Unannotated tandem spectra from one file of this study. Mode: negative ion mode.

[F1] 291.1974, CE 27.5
73.0284:545 291.1972:999

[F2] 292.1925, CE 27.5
59.0126:82 156.1388:999 157.1421:47 200.1291:64 221.1549:51

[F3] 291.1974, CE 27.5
59.0126:54 71.0491:320 97.0649:90 121.0286:36 181.1229:23 207.1390:33 209.0460:21 219.1392:35 235.1703:43 247.2066:30 273.1887:16 291.1972:999

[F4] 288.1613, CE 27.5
59.0127:36 93.0337:18 108.0445:38 109.0287:39 134.0241:363 135.0323:76 136.0398:367 137.0237:17 176.0349:39 288.1612:999

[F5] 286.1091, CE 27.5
94.0652:667 120.0447:238 138.0553:999 147.0444:81 163.0758:49 198.0556:88 212.0714:102 242.1190:51 286.1090:955

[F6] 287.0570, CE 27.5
57.0334:165 83.0128:73 125.0237:999 161.0239:387 177.0554:44 287.0568:298

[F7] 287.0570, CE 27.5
57.0334:165 83.0128:73 125.0237:999 161.0239:387 177.0554:44 287.0568:298

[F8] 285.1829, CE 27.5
59.0127:999 83.0493:47 225.1608:135

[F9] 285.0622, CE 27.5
108.0208:805 109.0289:121 152.0109:623 153.0188:336 285.0622:999

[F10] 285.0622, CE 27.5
108.0207:999 109.0290:124 152.0108:621 153.0188:254 285.0620:548

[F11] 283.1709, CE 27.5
59.0127:61 107.0493:998 163.1123:978 164.1157:42 283.1709:999

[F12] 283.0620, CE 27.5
59.0127:327 105.0336:16 133.0288:81 135.0443:18 159.0453:16 195.0813:21 197.0604:15 201.0253:16 223.0820:26 239.0714:19 283.0619:999

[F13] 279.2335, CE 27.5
59.0126:9 70.3385:31 163.9250:7 279.2335:999

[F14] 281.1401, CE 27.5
59.0127:999 71.0491:46 73.0284:41 87.0078:215 161.0968:247 161.1332:56 187.1127:530 189.0921:100 205.1236:65 219.1391:169 245.1195:58 281.1418:46

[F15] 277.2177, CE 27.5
59.0127:32 71.0125:6 259.2068:6 275.2018:5 277.2177:999

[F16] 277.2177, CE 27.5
59.0126:36 71.0126:5 205.1594:6 233.2280:6 259.2055:5 275.2027:5 277.2177:999

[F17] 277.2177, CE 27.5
59.0126:16 233.2246:5 259.2072:8 277.2178:999

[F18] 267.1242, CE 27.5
59.0126:999 223.1340:554 267.1270:58

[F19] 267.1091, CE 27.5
59.0126:999 61.9871:46 71.0126:182 73.0283:117 85.0284:74 89.0234:111 101.0235:181 113.0235:100 161.0450:142 267.1089:131

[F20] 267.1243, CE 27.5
59.0127:999 223.1341:440 267.1239:60

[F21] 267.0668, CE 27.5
59.0127:178 71.0127:47 197.0606:999 198.0634:68 223.0771:63 267.0666:443

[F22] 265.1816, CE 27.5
57.0334:17 59.0127:314 69.0333:17 71.0127:35 78.9580:178 96.9592:24 101.0229:25 149.0970:28 151.1121:20 161.0453:27 163.0396:20 167.1072:350 177.0916:20 195.1026:108 203.1811:27 221.1546:19 247.1706:118 265.1816:999

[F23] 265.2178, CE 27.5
54.0113:5 59.0126:53 69.9169:5 71.0126:8 96.9591:82 106.0774:5 145.0002:6 163.0393:10 178.0637:5 223.1804:5 265.2177:999

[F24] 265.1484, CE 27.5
96.9591:999 265.1484:959

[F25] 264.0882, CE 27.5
70.0287:180 91.0543:49 96.9921:50 114.0188:999 117.0338:77 134.0604:246 146.0453:43 188.0714:44 232.0616:163

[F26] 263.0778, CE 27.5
59.0127:999

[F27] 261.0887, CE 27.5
59.0126:47 70.0287:105 72.0443:50 74.0236:999 98.0238:246 116.0345:623 128.0346:91 132.0448:318 144.0451:65 201.0669:145 219.0772:46 261.0886:424

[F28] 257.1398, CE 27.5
59.0126:999 181.1228:49 257.1399:358

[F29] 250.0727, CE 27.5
71.0127:62 88.0394:861 114.0188:52 115.0029:152 132.0296:999 250.0724:141

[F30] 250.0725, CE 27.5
71.0126:71 88.0393:839 114.0187:51 115.0028:144 132.0295:999 135.0444:47 250.0723:231

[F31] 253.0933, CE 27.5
59.0126:999 161.0456:42 193.0714:238

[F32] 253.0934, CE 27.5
59.0127:999 161.0452:70 193.0717:161

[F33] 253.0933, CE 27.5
59.0126:999 70.1027:45 193.0714:139

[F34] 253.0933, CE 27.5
59.0126:999 161.0446:60 193.0715:446

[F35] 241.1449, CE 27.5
97.0649:106 111.0808:96 165.1281:999 166.1313:87 197.1546:294

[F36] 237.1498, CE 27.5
59.0126:560 61.9872:64 69.0335:127 71.0127:148 73.0283:50 85.0283:86 97.0648:340 101.0236:138 113.0237:71 121.1018:65 123.0808:424 139.0755:68 147.1175:75 161.0450:68 175.1489:71 179.1077:102 193.1593:56 237.1499:999

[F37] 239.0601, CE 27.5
59.0127:156 74.9897:87 91.0210:103 93.0003:43 149.0091:45 179.0558:108 223.0284:999 224.0286:131

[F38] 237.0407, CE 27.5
71.0127:243 115.0029:83 121.0287:999 122.0321:58

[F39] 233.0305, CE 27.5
57.0334:169 59.0127:999 67.0177:44 68.9970:46 71.0127:345 73.0286:91 83.0128:118 85.0285:147 93.0333:59 99.0078:177 101.0235:53 111.0079:202 117.0553:78 129.0186:327 173.0086:53 173.0457:74

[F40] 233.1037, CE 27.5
59.0127:216 74.9896:51 93.0335:38 134.9933:59 149.0091:648 150.0086:46 161.0635:40 173.0453:46 217.0722:875 218.0736:99 233.1037:999

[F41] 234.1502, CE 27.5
59.0126:204 60.0161:40 71.0126:13 93.0334:20 94.0371:25 101.0236:9 149.0445:9 173.0447:12 174.0483:36 218.1179:18 234.1500:999

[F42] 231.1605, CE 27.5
57.0333:15 59.0126:5 61.9873:7 87.0440:5 127.1121:22 171.1021:43 183.1393:6 195.1382:7 213.1496:46 214.1532:7 229.1448:29 231.1603:999

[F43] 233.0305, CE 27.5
57.0334:146 59.0126:999 67.0178:45 71.0127:371 71.0636:45 73.0284:67 83.0128:107 85.0283:75 93.0335:104 99.0079:163 101.0235:54 111.0078:165 129.0184:188 173.0088:43 173.0449:109

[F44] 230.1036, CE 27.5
70.0287:144 96.9921:297 100.0758:999 126.0917:64 154.0869:254 198.0770:297

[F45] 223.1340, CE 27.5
59.0126:999 208.0378:41 223.1340:188

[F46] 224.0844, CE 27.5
59.0126:14 61.9870:7 93.0336:33 117.0339:5 153.1279:7 169.0650:8 195.0814:30 196.0889:10 197.0605:123 198.0639:12 207.1384:6 221.0604:7 222.0677:8 224.0840:999

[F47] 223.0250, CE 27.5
121.0287:92 135.0445:999 136.0478:67 149.0238:41 193.0142:47 208.0378:67

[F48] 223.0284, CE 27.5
59.0126:33 59.9660:6 61.9870:6 74.9896:120 75.9610:6 93.0003:80 141.0162:5 149.0090:91 150.0092:6 166.0627:5 193.0142:7 195.1392:6 206.9970:43 207.9974:6 208.0369:12 223.0284:999

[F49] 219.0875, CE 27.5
59.0126:100 71.0129:56 72.9920:279 113.0964:158 127.0759:147 129.0914:999 130.0944:41 143.0707:483 157.0865:296 173.0816:80 219.0871:670

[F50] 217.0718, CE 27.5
71.0127:816 101.0599:999 102.0631:42 115.0029:169

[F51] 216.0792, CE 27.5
59.0126:101 145.0653:91 147.0446:461 155.0498:69 159.0446:489 160.0493:42 172.0525:121 173.0603:999 174.0637:89 175.0396:103 187.0761:230 201.0555:173 216.0791:390

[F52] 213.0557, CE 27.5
93.0336:999 94.0369:46 169.0654:103 213.0557:189

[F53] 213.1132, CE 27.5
113.0236:693 169.1230:999 170.1269:88 213.1134:492

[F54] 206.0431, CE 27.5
59.0126:553 71.0127:449 72.9920:415 75.0078:224 85.0284:161 87.0077:574 100.0476:153 101.0234:215 103.0026:163 126.0271:602 129.0189:211 130.9980:999 144.0057:262 145.0136:603 146.0174:229 157.0139:255 188.0272:201 206.0414:565

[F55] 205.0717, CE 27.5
59.0127:59 72.9920:426 99.0806:129 113.0599:56 115.0757:999 116.0791:46 129.0551:637 143.0709:331 205.0719:338

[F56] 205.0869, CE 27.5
59.0126:35 147.0446:29 148.0524:38 149.0603:36 161.0238:536 162.0274:36 175.0395:116 176.0473:71 205.0868:999

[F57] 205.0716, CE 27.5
72.9920:343 99.0805:135 113.0600:76 115.0756:999 116.0790:40 129.0549:669 143.0707:396 159.0656:52 205.0715:502

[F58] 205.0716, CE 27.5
59.0127:74 71.0126:118 71.0176:133 72.9919:272 99.0080:83 99.0801:54 113.0595:66 115.0028:68 115.0756:955 116.1029:62 129.0551:481 143.0706:588 205.0716:999

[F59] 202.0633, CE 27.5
59.0126:116 119.0496:70 145.0289:470 145.0652:85 158.0367:113 159.0446:202 163.0397:45 173.0240:999 173.0602:423 174.0299:145 174.0681:511 175.0740:60 187.0397:218 202.0631:892

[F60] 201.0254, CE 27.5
59.0127:999 159.0145:49 201.0253:133

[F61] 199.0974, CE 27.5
137.0965:64 155.1072:999 156.1105:73 199.0974:103

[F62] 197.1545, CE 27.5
83.0492:87 95.0493:42 97.0649:236 111.0807:183 162.8387:92 163.1125:57 165.1281:999 166.1314:75 182.0217:54

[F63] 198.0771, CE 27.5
70.0287:446 96.9922:323 100.0759:999 126.0918:66 154.0868:252

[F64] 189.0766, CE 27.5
99.0806:286 127.0757:301 129.0550:999 130.0583:45 145.0863:48 171.0658:71 189.0766:561

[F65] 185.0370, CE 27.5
51.9907:110 52.9884:97 59.0128:184 91.0285:100 95.1187:101 115.0394:154 116.0246:119 121.0516:122 130.0653:410 141.0913:254 144.0557:107 146.0366:117 149.0602:999 158.0354:143 158.0605:465 159.0446:383 159.0671:146

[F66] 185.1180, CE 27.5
59.0126:383 71.0128:48 71.0491:68 115.0393:999 167.1073:178 185.1180:914

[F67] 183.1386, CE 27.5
59.0126:7 183.1387:999

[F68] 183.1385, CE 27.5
59.0126:9 156.0556:7 157.0513:10 168.0060:6 183.1387:999

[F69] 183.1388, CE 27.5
183.1388:999

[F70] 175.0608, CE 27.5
59.0126:94 71.0128:77 85.0284:47 85.0648:436 87.0076:70 113.0599:410 115.0029:40 115.0392:999 116.0425:43 131.0706:92 157.0502:113 175.0608:629

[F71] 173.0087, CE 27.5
55.0177:79 57.0333:50 59.0127:67 67.0178:89 71.0127:999 72.9920:74 73.0283:78 83.0127:110 85.0285:69 87.0077:60 93.0335:188 99.0078:365 111.0079:148 111.0444:69 112.9872:171 124.9873:215 142.9980:466 173.0089:138

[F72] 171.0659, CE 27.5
59.0127:65 109.0650:93 127.0758:999 128.0791:61 130.0867:92 171.0668:88

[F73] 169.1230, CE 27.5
59.0127:72 65.0020:36 68.9970:47 69.0335:34 85.0285:28 87.0078:78 97.0284:78 97.0651:43 125.0236:273 125.0598:61 125.0962:96 125.9951:35 126.9026:82 128.0708:29 134.8648:35 151.0031:28 153.9901:84 169.1230:999

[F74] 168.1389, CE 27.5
58.0286:999 168.1387:93

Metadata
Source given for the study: Lespedeza thunbergii subsp. Formosa
Mass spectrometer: Q Exactive
Study: Reference metabolome of Lespedeza thunbergii subsp. Formosa, several tissues, redundant spectra removed
